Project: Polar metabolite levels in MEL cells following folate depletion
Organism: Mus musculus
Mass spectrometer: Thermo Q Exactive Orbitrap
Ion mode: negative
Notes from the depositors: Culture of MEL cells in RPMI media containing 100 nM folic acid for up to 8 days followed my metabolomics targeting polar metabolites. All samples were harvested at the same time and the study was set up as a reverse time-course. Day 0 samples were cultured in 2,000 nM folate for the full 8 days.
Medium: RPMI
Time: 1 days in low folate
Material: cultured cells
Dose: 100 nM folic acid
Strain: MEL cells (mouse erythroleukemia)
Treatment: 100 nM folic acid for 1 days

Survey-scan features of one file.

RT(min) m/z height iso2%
0.15 94.981 7.8e6 -
0.52 166.055 7.5e5 -
0.80 137.941 1.7e6 -
0.80 166.055 8.4e5 -
0.82 116.960 6.2e5 -
0.87 94.981 8.9e6 -
0.97 122.968 5.6e5 -
1.02 116.960 5.7e5 -
1.32 116.960 5.8e5 -
1.39 172.958 6.6e5 -
1.49 166.055 9.1e5 -
1.54 116.929 7.2e5 -
1.56 94.981 9.7e6 -
1.59 819.524 2.4e6 28
1.59 865.510 1.4e6 -
1.64 747.523 2.4e6 14
1.64 745.508 1.6e6 -
1.64 883.541 1.5e6 -
1.64 885.556 1.4e6 -
1.64 773.541 1.1e6 21
1.64 861.557 7.8e5 -
1.64 808.520 7.2e5 -
1.64 834.533 7.1e5 -
1.64 732.488 6.1e5 10
1.64 760.522 5.8e5 70
1.66 365.344 9.4e5 -
1.66 764.524 7.9e5 52
1.66 738.514 6.0e5 24
1.66 844.579 5.8e5 -
1.68 792.546 2.8e6 13
1.68 820.576 2.3e6 14
1.68 818.562 2.2e6 -
1.68 846.594 1.5e6 17
1.68 790.530 6.8e5 -
1.71 283.265 8.0e6 2
1.71 341.307 8.4e5 -
1.71 343.323 7.5e5 -
1.71 806.598 5.5e5 13
1.73 315.291 2.6e6 3
1.73 281.249 2.4e6 -
1.73 265.149 1.2e6 -
1.76 255.234 1.5e7 1
1.76 298.944 1.0e7 4
1.76 374.246 8.4e6 3
1.78 227.202 1.2e6 -
1.78 299.260 9.5e5 -
1.78 241.218 8.8e5 -
1.80 239.060 9.7e5 -
1.83 205.160 1.9e6 -
1.83 599.323 1.2e6 6
1.83 597.307 8.7e5 -
1.83 291.125 6.8e5 -
1.85 293.177 6.5e6 2
1.85 199.171 1.1e6 -
1.85 582.344 9.5e5 -
1.92 185.155 7.0e5 -
1.97 157.124 1.0e7 -
1.97 165.041 4.1e6 7
1.97 556.328 2.0e6 6
1.99 171.140 1.2e7 1
1.99 94.981 1.0e7 -
1.99 270.118 6.0e5 -
2.04 143.108 8.0e6 -
2.09 242.177 2.8e6 -
2.09 448.308 6.1e5 -
2.11 94.981 1.1e7 -
2.11 172.958 1.1e6 -
2.11 232.925 5.7e5 -
2.14 129.092 5.9e6 -
2.19 187.008 1.3e6 5
2.19 254.698 8.9e5 -
2.19 231.124 8.3e5 -
2.19 378.243 7.2e5 -
2.19 111.045 5.8e5 -
2.21 129.056 8.7e6 -
2.21 115.077 8.0e6 -
2.21 185.028 9.3e5 -
2.24 202.109 8.8e5 -
2.33 166.055 8.7e5 -
2.48 166.055 9.1e5 -
2.60 91.022 2.6e6 3
2.82 204.052 6.5e5 -
2.84 94.981 1.1e7 -
2.84 166.055 1.0e6 -
2.84 95.980 5.9e5 -
2.87 144.031 2.0e6 -
2.87 101.061 7.8e5 -
2.89 94.981 1.0e7 -
2.94 172.958 1.3e6 -
2.94 166.055 9.3e5 -
2.94 232.925 6.4e5 -
3.04 94.981 9.4e6 -
3.06 121.041 1.3e6 2
3.11 121.030 9.0e6 -
3.14 116.929 6.1e5 -
3.16 166.055 1.0e6 -
3.21 353.050 4.1e6 4
3.28 116.929 6.3e5 -
3.28 95.980 5.8e5 -
3.31 100.986 1.8e6 -
3.31 166.055 1.0e6 -
3.31 122.968 5.7e5 -
3.45 89.025 9.6e5 -
3.55 87.045 6.4e5 -
3.58 94.981 1.1e7 -
3.65 129.020 3.8e6 -
3.65 111.020 1.1e6 -
3.67 168.067 1.3e6 -
3.67 166.055 1.2e6 -
3.80 95.980 6.2e5 -
3.82 137.941 7.1e5 -
3.82 116.929 5.8e5 -
3.89 94.981 1.2e7 -
3.94 111.020 8.0e5 -
3.94 95.980 6.4e5 -
3.99 111.009 8.6e5 -
3.99 76.970 6.4e5 -
4.16 94.981 1.2e7 -
4.24 122.968 5.7e5 -
4.26 132.013 5.8e5 -
4.31 75.009 8.9e5 -
4.36 178.051 3.8e6 1
4.38 75.009 8.6e5 -
4.41 132.013 1.2e6 -
4.41 103.004 7.5e5 -
4.43 116.929 5.5e5 -
4.48 218.104 4.2e6 1
4.50 111.009 1.1e6 -
4.50 95.980 6.7e5 -
4.53 87.009 1.4e6 -
4.55 89.025 2.5e6 -
4.60 117.020 2.6e6 -
4.60 76.970 6.5e5 -
4.63 99.009 5.5e5 -
4.65 94.981 1.3e7 -
4.65 89.025 2.8e6 -
4.65 95.980 6.7e5 -
4.65 73.030 5.9e5 -
4.67 189.005 2.2e6 2
4.67 379.017 1.3e6 4
4.67 115.071 1.2e6 -
4.70 117.020 2.7e6 -
4.70 161.010 9.6e5 -
4.70 221.031 7.0e5 -
4.87 94.981 1.2e7 -
4.87 135.945 1.3e6 -
4.87 173.096 7.4e5 -
4.87 130.051 5.4e5 -
4.89 174.099 1.0e7 -
4.89 164.072 5.3e6 -
4.89 111.009 1.2e6 -
4.89 166.055 1.2e6 -
4.89 170.092 8.9e5 4
5.09 94.981 1.2e7 -
5.09 100.986 1.8e6 -
5.26 89.025 5.1e6 -
5.28 137.105 7.1e5 -
5.28 76.970 5.8e5 -
5.30 89.025 1.3e7 -
5.38 94.981 1.1e7 -
5.38 111.009 1.2e6 -
5.43 166.055 1.2e6 -
5.47 100.986 1.8e6 -
5.47 131.091 1.8e6 -
5.47 95.980 6.5e5 -
5.47 122.968 5.5e5 -
5.50 111.009 1.2e6 -
5.57 130.088 2.9e7 -
5.57 137.105 7.4e6 -
5.57 111.009 1.3e6 -
5.57 294.994 7.0e5 -
5.57 99.009 5.6e5 -
5.59 89.025 7.3e7 -
5.59 90.028 2.4e6 -
5.59 172.958 1.3e6 -
5.59 221.013 1.1e6 -
5.62 128.036 8.6e5 -
5.67 91.029 5.7e5 -
5.71 111.009 1.3e6 -
5.76 89.025 7.4e7 -
5.79 221.013 9.0e5 -
5.81 89.022 5.7e5 -
5.93 111.009 1.4e6 -
5.98 128.036 2.9e6 -
6.00 160.062 1.1e6 -
6.05 100.986 1.2e6 -
6.10 85.030 9.6e5 -
6.10 142.999 8.3e5 -
6.22 89.025 7.1e7 -
6.26 137.105 1.5e6 -
6.31 111.009 3.9e6 -
6.31 90.028 2.5e6 -
6.31 381.032 6.9e5 -
6.34 347.027 4.1e6 3
6.34 99.009 2.7e6 -
6.34 85.030 1.6e6 -
6.34 364.053 6.9e5 -
6.36 129.020 2.4e7 1
6.36 226.997 5.1e6 34
6.36 190.036 4.7e6 1
6.36 142.999 2.6e6 2
6.36 112.988 2.5e6 -
6.36 365.037 1.4e6 3
6.36 391.034 1.3e6 -
6.36 177.041 1.1e6 -
6.36 203.083 8.2e5 -
6.38 187.042 2.7e7 -
6.38 233.031 8.6e6 -
6.38 186.046 6.8e6 -
6.38 383.048 3.0e6 3
6.38 221.013 1.4e6 -
6.38 145.015 1.4e6 -
6.38 102.020 1.0e6 -
6.38 87.009 6.0e5 -
6.41 173.010 8.0e6 -
6.41 130.088 2.0e6 -
6.43 289.038 7.8e6 3
6.43 263.041 6.2e5 -
6.43 101.025 5.8e5 -
6.46 288.042 2.0e6 -
6.46 188.046 1.8e6 -
6.46 154.058 1.6e6 -
6.46 148.044 1.3e6 -
6.46 307.049 8.2e5 -
6.60 89.025 5.9e7 -
6.60 155.002 1.3e6 -
6.70 90.028 1.5e6 -
6.87 155.002 1.2e6 -
6.87 119.035 8.4e5 -
6.92 89.025 1.1e7 -
6.92 85.030 7.1e5 -
6.94 141.017 1.3e6 -
7.01 119.035 9.7e5 -
7.09 141.017 1.5e6 -
7.09 155.002 1.3e6 -
7.09 217.004 6.6e5 -
7.13 119.035 1.1e6 -
7.13 201.026 7.8e5 -
7.17 320.063 3.0e6 2
7.17 302.053 1.6e6 -
7.17 122.086 7.9e5 -
7.17 116.072 6.9e5 -
7.21 128.036 3.3e7 1
7.21 146.046 4.9e6 -
7.21 155.002 1.2e6 -
7.21 203.068 1.0e6 -
7.21 155.010 9.4e5 -
7.21 309.074 7.2e5 -
7.21 338.074 5.6e5 -
7.24 350.110 1.5e6 -
7.24 192.034 9.3e5 -
7.24 85.030 7.7e5 -
7.24 203.020 7.5e5 -
7.24 253.032 5.6e5 -
7.28 254.016 1.9e7 2
7.28 236.005 3.8e6 -
7.28 122.086 3.0e6 -
7.28 116.072 1.9e6 -
7.28 157.026 1.1e6 -
7.28 87.009 6.3e5 -
7.32 94.981 5.0e6 -
7.36 85.030 8.7e5 -
7.40 120.070 1.2e6 -
7.40 135.945 7.2e5 -
7.43 391.034 9.5e5 -
7.43 130.023 9.0e5 -
7.47 114.056 3.1e7 -
7.47 191.020 2.1e7 2
7.47 100.986 1.4e6 -
7.51 111.009 2.0e6 -
7.51 128.036 1.6e6 -
7.51 294.994 6.3e5 -
7.63 94.981 7.6e6 -
7.63 347.027 9.2e5 -
7.66 180.067 6.4e6 -
7.66 166.055 7.7e5 -
7.66 87.009 6.8e5 -
7.70 190.094 3.8e6 -
7.74 101.025 5.7e5 -
7.78 105.020 1.2e6 -
7.82 99.009 1.0e6 -
7.89 135.945 7.6e5 -
7.93 94.981 7.2e6 -
7.97 403.557 2.2e6 -
7.97 254.698 1.3e6 -
7.97 808.125 9.4e5 12
7.97 130.023 6.8e5 -
8.13 94.981 7.4e6 -
8.13 383.048 2.8e6 4
8.13 89.025 1.9e6 -
8.13 130.015 8.6e5 -
8.32 287.053 2.5e6 2
8.43 381.032 6.1e5 -
8.47 245.044 1.9e7 1
8.47 111.009 2.6e6 -
8.47 211.002 2.5e6 -
8.51 272.944 1.1e6 -
8.51 132.868 7.5e5 -
8.55 135.030 4.8e7 1
8.55 96.970 1.4e7 -
8.55 165.041 1.0e7 1
8.55 279.054 8.7e6 -
8.55 327.058 5.7e6 -
8.55 335.044 2.8e6 -
8.55 163.025 2.1e6 -
8.55 278.057 2.1e6 -
8.55 309.064 2.0e6 -
8.55 270.946 1.4e6 -
8.55 199.002 1.3e6 -
8.55 334.047 6.7e5 -
8.55 357.069 6.2e5 -
8.55 197.808 6.0e5 -
8.55 307.049 5.8e5 -
8.55 353.054 5.6e5 -
8.55 309.047 5.5e5 -
8.59 173.010 2.1e7 1
8.59 98.967 8.5e6 -
8.59 128.036 1.0e6 -
8.62 99.009 4.7e6 -
8.62 111.009 3.6e6 -
8.62 87.009 1.3e6 -
8.62 239.004 9.5e5 -
8.62 226.988 6.1e5 -
8.66 294.994 6.9e5 -
8.70 94.925 1.9e6 -
8.70 130.890 9.0e5 44
8.70 128.892 7.4e5 -
8.70 146.867 5.4e5 -
8.74 92.928 2.2e6 -
8.74 286.913 7.0e5 -
8.74 144.870 6.7e5 -
8.74 319.008 5.8e5 -
8.78 145.015 4.0e7 1
8.78 180.991 6.7e5 -
8.82 129.020 1.0e7 -
8.82 115.004 1.0e6 -
8.82 214.997 8.7e5 -
8.82 144.007 5.7e5 -
8.85 175.025 6.5e6 -
8.85 118.051 4.1e6 -
8.85 89.025 3.7e6 -
8.85 378.099 3.6e6 3
8.85 208.935 2.7e6 -
8.85 92.928 2.4e6 -
8.85 210.932 1.1e6 -
8.85 70.946 9.4e5 -
8.85 439.150 6.5e5 -
8.89 215.033 6.7e7 33
8.89 147.030 8.4e6 -
8.89 154.063 6.7e6 -
8.89 244.023 4.0e6 29
8.89 105.020 3.1e6 -
8.89 308.100 3.1e6 -
8.89 87.009 2.1e6 -
8.89 123.062 1.8e6 -
8.89 72.943 1.3e6 -
8.89 130.015 1.2e6 -
8.93 292.073 3.2e7 35
8.93 242.080 1.1e7 1
8.93 128.036 8.6e6 -
8.93 163.074 5.5e6 -
8.93 89.025 3.8e6 -
8.93 166.028 3.3e6 34
8.93 174.041 1.5e6 -
8.93 88.004 9.5e5 -
8.93 549.176 6.3e5 43
8.97 226.997 1.8e8 35
8.97 96.970 3.3e7 39
8.97 208.986 2.3e7 32
8.97 142.999 1.7e7 1
8.97 226.013 9.5e6 36
8.97 99.009 7.1e6 -
8.97 112.988 3.1e6 -
8.97 117.020 1.9e6 -
8.97 206.031 1.8e6 -
8.97 245.008 1.3e6 -
9.00 89.025 5.1e6 -
9.00 195.051 1.6e6 -
9.00 161.010 9.8e5 -
9.00 226.988 8.7e5 -
9.00 112.986 6.7e5 -
9.00 84.009 6.3e5 -
9.00 367.107 5.5e5 -
9.04 130.051 1.0e7 -
9.04 318.097 8.1e6 2
9.04 171.007 5.2e6 -
9.04 256.096 8.7e5 -
9.04 197.808 8.6e5 -
9.04 197.023 7.9e5 -
9.04 195.811 6.7e5 -
9.08 88.041 4.3e6 -
9.12 94.981 6.9e6 -
9.12 255.233 6.7e5 -
9.15 379.070 1.4e6 -
9.19 346.057 4.6e6 -
9.19 383.048 2.7e6 -
9.19 117.020 1.2e6 -
9.19 179.057 1.2e6 -
9.19 401.059 5.7e5 -
9.19 161.046 5.7e5 -
